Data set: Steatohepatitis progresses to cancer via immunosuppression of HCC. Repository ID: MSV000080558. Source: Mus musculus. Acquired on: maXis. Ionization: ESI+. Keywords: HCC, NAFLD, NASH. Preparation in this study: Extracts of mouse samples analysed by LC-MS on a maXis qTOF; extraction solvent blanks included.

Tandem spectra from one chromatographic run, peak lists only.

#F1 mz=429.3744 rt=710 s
95.0879 (13) / 111.1086 (9) / 125.0593 (11)
135.1212 (9) / 146.0559 (10) / 163.1147 (11)
165.0945 (17) / 175.0815 (9) / 175.1207 (13)
176.1180 (14) / 184.8905 (16) / 205.1524 (8)
225.1359 (19) / 239.1749 (9) / 239.2438 (16)
393.3730 (13) / 393.4067 (9) / 429.3724 (100)

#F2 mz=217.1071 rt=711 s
133.9354 (32) / 153.9366 (5) / 171.9542 (13)
184.0153 (10) / 184.9553 (9) / 195.9473 (6)
207.1365 (13) / 217.1088 (100)

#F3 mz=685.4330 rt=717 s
101.0685 (4) / 145.0992 (4) / 175.1483 (3)
184.0752 (4) / 277.0515 (4) / 299.2477 (4)
383.1092 (6) / 433.2952 (4) / 547.4924 (5)
643.2812 (4) / 647.3702 (4) / 664.0280 (4)
666.4474 (4) / 682.3772 (4) / 682.4787 (7)
683.4830 (10) / 683.5301 (6) / 685.4360 (100)

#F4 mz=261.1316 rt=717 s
106.0843 (5) / 147.0794 (11) / 176.0377 (11)
235.9135 (8) / 245.0481 (15) / 246.1792 (12)
248.9022 (15) / 261.1324 (100)

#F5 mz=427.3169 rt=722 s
90.9722 (7) / 144.0874 (7) / 157.1010 (7)
165.0967 (7) / 175.0338 (6) / 209.0806 (6)
235.1939 (9) / 260.0484 (7) / 270.2367 (7)
271.0151 (7) / 310.8387 (6) / 391.8235 (9)
424.4981 (10) / 425.2189 (7) / 425.2922 (15)
425.3602 (12) / 425.4922 (7) / 427.3160 (100)

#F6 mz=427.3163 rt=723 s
157.0974 (10) / 165.0662 (5) / 167.0677 (8)
175.0779 (6) / 190.9047 (7) / 239.2430 (6)
261.1894 (6) / 272.9715 (6) / 274.0808 (7)
308.9688 (7) / 313.1485 (5) / 317.2086 (7)
353.1573 (9) / 363.8164 (7) / 424.4899 (10)
425.2878 (11) / 425.3842 (17) / 427.3202 (100)

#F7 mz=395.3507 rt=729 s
90.9750 (9) / 121.1036 (12) / 125.0614 (10)
184.0754 (9) / 184.8770 (6) / 193.0407 (8)
209.0890 (8) / 222.0592 (8) / 265.1059 (8)
266.2532 (8) / 327.2314 (8) / 344.9771 (9)
379.2641 (8) / 393.0071 (6) / 393.2701 (6)
395.3501 (100)

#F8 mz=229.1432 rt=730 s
83.0845 (12) / 84.0822 (9) / 145.9556 (8)
163.9733 (6) / 164.9690 (8) / 186.9846 (9)
187.9826 (7) / 215.0997 (7) / 229.1422 (100)

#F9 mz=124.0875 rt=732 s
83.0613 (2) / 124.0875 (100)

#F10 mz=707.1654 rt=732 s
184.0772 (17) / 284.0450 (15) / 286.0218 (14)
299.0660 (28) / 301.0639 (22) / 355.0684 (18)
356.0657 (17) / 357.0728 (27) / 373.1072 (35)
374.8350 (13) / 429.0817 (14) / 445.1154 (14)
447.1243 (14) / 703.5270 (14) / 704.4250 (15)
705.5175 (18) / 705.5636 (15) / 707.1739 (100)

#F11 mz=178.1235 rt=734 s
119.0523 (10) / 155.9796 (6) / 178.1256 (100)

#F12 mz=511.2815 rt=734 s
109.1018 (7) / 133.1051 (6) / 142.9401 (100)
160.9492 (10) / 163.1166 (9) / 183.9673 (7)
193.1213 (9) / 205.1219 (8) / 305.1699 (7)
319.2660 (12) / 395.3590 (8) / 396.3444 (6)
413.4153 (7) / 469.2379 (6) / 508.5843 (7)
509.3621 (10) / 509.5813 (7) / 511.2758 (21)

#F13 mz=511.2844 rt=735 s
126.0921 (6) / 142.9394 (100) / 143.9404 (14)
147.1189 (7) / 151.0854 (8) / 160.9521 (9)
203.1813 (10) / 226.9617 (6) / 256.2601 (9)
261.1687 (8) / 273.1330 (8) / 288.9104 (8)
400.6630 (9) / 438.8146 (8) / 508.5317 (11)
509.2643 (9) / 509.4911 (9) / 511.2818 (29)

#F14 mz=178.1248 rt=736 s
91.0284 (7) / 118.0818 (7) / 119.0480 (9)
146.9639 (8) / 153.9272 (9) / 156.9770 (5)
161.0693 (6) / 178.1247 (100)

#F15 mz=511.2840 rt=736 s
131.0791 (6) / 142.8984 (6) / 142.9400 (100)
149.0539 (6) / 160.9520 (8) / 161.1338 (7)
203.0681 (6) / 263.9070 (6) / 270.2798 (5)
299.3070 (6) / 341.3098 (6) / 369.3520 (6)
370.3624 (7) / 493.4586 (7) / 508.3282 (6)
508.5910 (8) / 508.8924 (6) / 511.2857 (20)

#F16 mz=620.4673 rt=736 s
111.0866 (12) / 145.1030 (9) / 164.9261 (12)
191.1744 (8) / 249.1920 (12) / 257.2129 (100)
258.2183 (28) / 321.2770 (15) / 364.2669 (32)
479.4503 (10) / 480.4576 (19) / 601.4700 (10)
603.4871 (16) / 617.5038 (10) / 617.5280 (12)
617.5848 (9) / 618.4794 (22) / 620.4741 (62)

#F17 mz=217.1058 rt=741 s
80.9459 (22) / 131.0098 (11) / 135.9276 (18)
147.0907 (10) / 152.9459 (26) / 163.1135 (13)
180.1335 (12) / 217.1052 (100)

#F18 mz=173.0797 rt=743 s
101.0692 (4) / 130.0616 (14) / 145.0717 (5)
146.0606 (3) / 155.1244 (5) / 173.0790 (100)

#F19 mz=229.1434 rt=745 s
95.0849 (13) / 122.0787 (8) / 122.9789 (7)
148.0877 (9) / 149.0837 (9) / 150.0704 (9)
161.0939 (12) / 163.9660 (10) / 184.9823 (7)
189.1167 (19) / 194.9057 (9) / 229.1398 (100)

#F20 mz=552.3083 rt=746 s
120.0839 (4) / 123.0249 (6) / 142.9395 (100)
143.1105 (6) / 201.0881 (6) / 221.1607 (4)
223.0672 (6) / 274.9443 (4) / 312.3022 (4)
372.1112 (5) / 417.3356 (4) / 511.2846 (71)
512.2509 (5) / 512.2995 (12) / 513.2835 (5)
529.2914 (12) / 532.5109 (4) / 550.6212 (13)

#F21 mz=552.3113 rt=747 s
142.9408 (85) / 149.1336 (6) / 162.9520 (7)
191.8589 (7) / 201.0892 (12) / 279.0963 (8)
282.2758 (7) / 363.7777 (9) / 368.9583 (6)
420.3884 (7) / 451.2897 (7) / 503.4492 (6)
511.2859 (100) / 512.2822 (13) / 513.2901 (18)
529.2868 (13) / 530.3008 (7) / 550.6317 (20)

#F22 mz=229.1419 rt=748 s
107.0608 (12) / 119.9768 (4) / 150.1041 (8)
168.9834 (8) / 184.8771 (9) / 186.9938 (6)
188.9636 (4) / 189.1153 (7) / 213.1006 (8)
229.1419 (100)

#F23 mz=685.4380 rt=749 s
97.1027 (4) / 175.1134 (5) / 234.8362 (5)
306.2231 (5) / 351.2282 (4) / 439.2126 (5)
448.3082 (7) / 504.4475 (4) / 626.4219 (5)
631.0132 (7) / 649.4811 (9) / 650.4703 (5)
682.1063 (6) / 682.4352 (5) / 682.4908 (10)
683.3691 (5) / 683.5214 (9) / 685.4368 (100)

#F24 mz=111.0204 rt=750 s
83.0591 (26) / 97.0098 (100) / 100.0162 (39)
106.0155 (60) / 109.0172 (15) / 111.0208 (22)

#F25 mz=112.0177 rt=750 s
97.0104 (95) / 98.0075 (29) / 106.0128 (100)
107.0135 (73) / 109.0194 (74)

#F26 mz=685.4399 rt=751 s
124.0891 (6) / 157.1219 (5) / 201.0062 (8)
241.1945 (5) / 249.1521 (6) / 290.1404 (5)
360.2550 (6) / 380.7542 (5) / 570.7208 (6)
620.4178 (6) / 646.0833 (6) / 682.5425 (11)
682.6238 (6) / 683.3855 (5) / 683.4958 (9)
683.5262 (9) / 683.5755 (12) / 685.4348 (100)

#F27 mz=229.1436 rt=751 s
118.9633 (3) / 129.9735 (9) / 149.0920 (5)
176.1140 (5) / 184.8683 (4) / 184.8891 (7)
186.9799 (8) / 190.9788 (4) / 204.9697 (5)
229.1443 (100)

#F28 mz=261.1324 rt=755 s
90.9764 (6) / 135.0925 (10) / 179.1278 (7)
212.0224 (6) / 220.1596 (16) / 220.8700 (8)
242.1354 (8) / 244.8845 (8) / 261.1328 (100)

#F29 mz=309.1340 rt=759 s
82.9479 (10) / 97.1021 (11) / 150.1710 (16)
177.1288 (11) / 190.0260 (13) / 292.1125 (16)
305.1716 (10) / 307.2539 (8) / 309.1317 (100)

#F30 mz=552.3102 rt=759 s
109.0995 (5) / 129.0877 (6) / 141.1507 (5)
142.9388 (100) / 162.1414 (5) / 272.2041 (5)
280.1240 (6) / 300.2878 (6) / 339.1941 (6)
511.2796 (43) / 512.2789 (9) / 518.1764 (6)
518.7790 (6) / 529.2912 (5) / 535.5717 (7)
542.4152 (5) / 550.5361 (5) / 550.6215 (18)

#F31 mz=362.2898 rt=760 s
79.0514 (8) / 106.0658 (100) / 107.0660 (11)
107.0890 (7) / 135.1197 (7) / 159.0483 (5)
169.0992 (6) / 171.0307 (6) / 176.0462 (6)
191.0399 (9) / 216.1184 (7) / 226.9565 (10)
281.1797 (7) / 294.0693 (6) / 296.9096 (5)
305.0235 (11) / 329.3144 (7) / 342.7643 (9)

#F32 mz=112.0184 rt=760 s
78.9967 (37) / 88.0053 (84) / 97.0092 (100)
98.0068 (51) / 106.0142 (75) / 109.0214 (66)

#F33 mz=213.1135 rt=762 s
131.0917 (8) / 186.1070 (8) / 195.1399 (9)
213.1127 (100)

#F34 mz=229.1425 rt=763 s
89.0599 (4) / 119.9805 (6) / 130.0912 (8)
137.9827 (4) / 142.9949 (6) / 145.9513 (5)
158.0237 (4) / 162.0486 (4) / 186.9831 (12)
189.9978 (4) / 190.9041 (6) / 204.9958 (9)
229.1427 (100)

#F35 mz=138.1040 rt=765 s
80.9484 (7) / 123.0758 (10) / 138.1038 (100)

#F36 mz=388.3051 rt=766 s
95.0521 (4) / 106.0652 (100) / 107.0665 (10)
107.9695 (8) / 125.0708 (7) / 184.8872 (4)
191.9061 (4) / 205.0192 (4) / 272.1188 (4)
281.0524 (5) / 318.6819 (5) / 354.3120 (4)
386.2569 (4) / 386.2965 (4) / 388.3025 (13)

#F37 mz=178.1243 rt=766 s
110.0970 (7) / 119.0519 (23) / 119.9456 (11)
135.0352 (7) / 178.1252 (100)

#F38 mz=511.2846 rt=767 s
142.9393 (100) / 151.0718 (5) / 163.9819 (4)
184.8919 (4) / 202.1707 (5) / 221.1141 (5)
230.1719 (4) / 243.2352 (5) / 270.3140 (5)
287.8125 (5) / 300.2972 (4) / 369.3514 (8)
370.0042 (4) / 438.3950 (6) / 481.8186 (5)
492.5269 (4) / 508.5486 (5) / 511.2815 (31)

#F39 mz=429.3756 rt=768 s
90.9767 (19) / 137.1278 (12) / 149.0959 (25)
163.1131 (34) / 165.0708 (19) / 165.0915 (39)
175.0910 (17) / 177.0962 (17) / 186.1078 (15)
189.1290 (16) / 191.1814 (12) / 205.1449 (15)
215.1381 (12) / 247.1709 (13) / 427.2466 (17)
427.3104 (36) / 427.3414 (19) / 429.3780 (100)

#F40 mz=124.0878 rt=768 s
122.8798 (1) / 123.0570 (1) / 123.0917 (11)
123.9047 (1) / 123.9663 (1) / 124.0394 (22)
124.0875 (100) / 124.1374 (1)

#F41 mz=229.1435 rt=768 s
115.9667 (4) / 145.0787 (6) / 145.9549 (6)
148.0896 (6) / 163.9675 (4) / 184.8907 (23)
186.9506 (4) / 186.9836 (13) / 187.1222 (5)
188.0810 (6) / 189.1151 (5) / 211.1272 (5)
213.0667 (4) / 229.1444 (100)

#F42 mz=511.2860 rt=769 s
97.1028 (6) / 105.0734 (5) / 142.9402 (100)
144.9332 (4) / 144.9463 (4) / 144.9852 (4)
160.9521 (4) / 163.1391 (6) / 250.2621 (5)
254.2855 (10) / 354.9030 (5) / 411.3649 (6)
464.5231 (11) / 489.8071 (5) / 508.5725 (14)
509.3577 (6) / 509.4000 (6) / 509.5592 (6)

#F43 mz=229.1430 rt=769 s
145.9545 (10) / 155.9795 (3) / 162.0530 (5)
162.9778 (7) / 163.9656 (9) / 184.8908 (13)
186.9545 (5) / 186.9772 (5) / 188.1015 (5)
189.1167 (4) / 200.0955 (4) / 205.9978 (4)
229.1435 (100)

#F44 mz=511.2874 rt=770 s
111.0554 (6) / 135.1186 (6) / 142.9391 (100)
144.9384 (8) / 160.9508 (12) / 167.0062 (4)
185.8903 (5) / 201.2030 (5) / 228.8940 (4)
256.9338 (6) / 264.2688 (5) / 282.3173 (5)
352.7939 (7) / 397.2158 (6) / 437.3995 (9)
508.5517 (6) / 509.2666 (5) / 511.2873 (18)

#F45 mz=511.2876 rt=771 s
142.9394 (100) / 144.9391 (4) / 160.9480 (4)
205.0948 (3) / 249.1115 (4) / 254.2905 (5)
256.2664 (3) / 333.9888 (4) / 443.3579 (3)
452.3153 (4) / 464.6824 (3) / 468.2499 (4)
508.3432 (4) / 508.4030 (4) / 508.5547 (5)
509.5729 (4) / 509.5991 (4) / 511.2861 (12)

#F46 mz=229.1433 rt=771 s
87.9380 (3) / 119.9735 (7) / 135.0737 (4)
142.9930 (3) / 146.0552 (5) / 150.0709 (5)
150.9561 (3) / 159.9692 (4) / 161.0176 (3)
162.9048 (3) / 163.9630 (3) / 182.8988 (4)
184.8915 (10) / 186.9817 (4) / 200.9721 (4)
204.9950 (4) / 229.1442 (100)

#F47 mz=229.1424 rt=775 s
91.9805 (3) / 149.0694 (6) / 150.1031 (6)
163.9670 (4) / 184.8941 (15) / 186.9800 (7)
189.1141 (7) / 213.1158 (3) / 229.1445 (100)

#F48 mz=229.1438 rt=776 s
119.9758 (4) / 120.9745 (4) / 141.9863 (5)
148.0895 (3) / 182.9034 (6) / 186.9749 (4)
188.1245 (7) / 189.1228 (11) / 211.1165 (6)
212.1678 (3) / 214.1015 (3) / 229.1414 (100)

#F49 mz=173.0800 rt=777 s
130.0630 (39) / 173.0791 (100)

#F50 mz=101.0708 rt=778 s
89.0025 (4) / 97.0125 (3) / 98.0058 (3)
101.0716 (100)

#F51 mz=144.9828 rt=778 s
99.0435 (7) / 100.0779 (7) / 103.9525 (6)
104.0418 (5) / 117.9746 (4) / 119.9762 (6)
121.9676 (87) / 122.0608 (7) / 123.9625 (10)
128.1093 (4) / 133.9648 (9) / 144.9847 (100)

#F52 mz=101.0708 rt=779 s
98.0088 (2) / 101.0710 (100)

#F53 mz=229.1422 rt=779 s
119.9802 (6) / 129.0722 (8) / 142.9891 (8)
145.9592 (21) / 156.0665 (6) / 162.0455 (6)
163.9628 (8) / 172.0329 (7) / 175.1201 (5)
184.8924 (11) / 190.8994 (8) / 208.9172 (9)
229.1412 (100)

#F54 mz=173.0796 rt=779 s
99.8725 (8) / 116.9731 (5) / 130.0622 (11)
157.0777 (20) / 173.0797 (100)

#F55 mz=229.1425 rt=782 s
91.9818 (6) / 149.0739 (5) / 163.9652 (5)
172.0870 (7) / 181.9748 (4) / 184.8875 (13)
187.1009 (6) / 190.1001 (4) / 190.1272 (7)
190.9025 (6) / 201.1361 (6) / 229.1434 (100)

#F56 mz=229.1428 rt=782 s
137.9853 (7) / 145.9540 (17) / 159.9636 (9)
160.1320 (5) / 165.9606 (9) / 184.8931 (7)
186.9827 (6) / 187.9923 (9) / 190.1068 (9)
206.9621 (7) / 229.1439 (100)

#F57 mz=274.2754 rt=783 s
95.0861 (7) / 134.0221 (4) / 204.9924 (7)
214.9971 (8) / 231.1192 (7) / 254.2507 (6)
274.2774 (100)

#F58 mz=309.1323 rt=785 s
138.0635 (12) / 170.0700 (8) / 194.9659 (10)
264.8451 (9) / 266.1565 (5) / 266.9689 (10)
269.1597 (9) / 272.1284 (20) / 307.1507 (19)
309.1351 (100)

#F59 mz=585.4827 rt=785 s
86.0951 (3) / 235.1294 (5) / 250.2170 (3)
252.2696 (3) / 265.2724 (3) / 291.2405 (4)
293.1630 (3) / 299.3304 (4) / 309.2517 (3)
311.9037 (3) / 485.4133 (4) / 505.4383 (3)
551.5144 (3) / 582.4522 (7) / 582.5906 (6)
583.4310 (7) / 583.4794 (14) / 585.4802 (100)

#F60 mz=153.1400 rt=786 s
152.0826 (16) / 152.1237 (5) / 153.1120 (40)
153.1401 (100)
